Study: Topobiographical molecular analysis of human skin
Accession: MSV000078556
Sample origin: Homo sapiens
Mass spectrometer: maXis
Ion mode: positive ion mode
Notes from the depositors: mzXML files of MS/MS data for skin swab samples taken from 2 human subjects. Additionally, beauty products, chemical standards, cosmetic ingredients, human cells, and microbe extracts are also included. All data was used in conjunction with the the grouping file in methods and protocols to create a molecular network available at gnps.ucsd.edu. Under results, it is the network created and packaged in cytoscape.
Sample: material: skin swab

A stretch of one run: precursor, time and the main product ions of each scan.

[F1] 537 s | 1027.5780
365.135|1.000 366.139|0.328 685.437|0.123 686.443|0.055 367.143|0.054 1027.589|0.048 664.443|0.035 665.455|0.031

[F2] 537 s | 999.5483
337.104|1.000 338.109|0.234 685.428|0.164 686.434|0.077 999.562|0.051 440.208|0.049

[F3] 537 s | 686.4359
686.439|1.000 214.166|0.228 377.223|0.213 158.123|0.205 215.177|0.205 426.292|0.205 203.173|0.197 283.966|0.197 264.185|0.189 330.225|0.189

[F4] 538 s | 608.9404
608.945|1.000 606.468|0.673 606.968|0.583 597.956|0.208 598.456|0.178 173.152|0.160 115.110|0.117 231.193|0.085 600.434|0.085 117.088|0.066

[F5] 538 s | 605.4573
597.953|1.000 365.137|0.591 598.460|0.503 598.960|0.497 173.153|0.320 115.110|0.302 117.090|0.179 600.432|0.170 231.195|0.166 599.451|0.157

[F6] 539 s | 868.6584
868.654|1.000 115.111|0.457 173.155|0.419 255.228|0.362 231.196|0.333 365.132|0.324 867.138|0.267 117.094|0.257 493.434|0.257 227.243|0.248

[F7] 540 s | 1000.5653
337.103|1.000 338.106|0.244 685.435|0.121 686.439|0.068 1000.555|0.037 136.085|0.033 108.089|0.032 269.722|0.032 997.389|0.032 217.088|0.031

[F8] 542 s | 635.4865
635.490|1.000 173.152|0.160 337.106|0.148 301.220|0.146 633.475|0.144 626.973|0.107 291.223|0.100 321.111|0.089 629.959|0.082 589.879|0.080

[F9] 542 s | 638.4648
635.490|1.000 638.467|0.902 635.995|0.597 636.491|0.362 626.971|0.291 337.105|0.215 629.454|0.211 617.465|0.181 173.152|0.174 135.002|0.151

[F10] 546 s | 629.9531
627.476|1.000 173.154|0.622 626.973|0.547 115.110|0.540 627.980|0.536 298.742|0.378 233.175|0.285 231.193|0.259 272.198|0.229 629.960|0.217

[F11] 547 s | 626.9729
626.976|1.000 173.152|0.503 115.111|0.362 233.175|0.322 231.192|0.202 117.089|0.179 243.177|0.179 214.155|0.177 269.720|0.175 174.157|0.162

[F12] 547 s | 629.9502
627.478|1.000 626.976|0.887 173.153|0.808 627.977|0.494 233.173|0.381 117.091|0.351 231.195|0.294 272.195|0.230 115.110|0.208 298.741|0.208
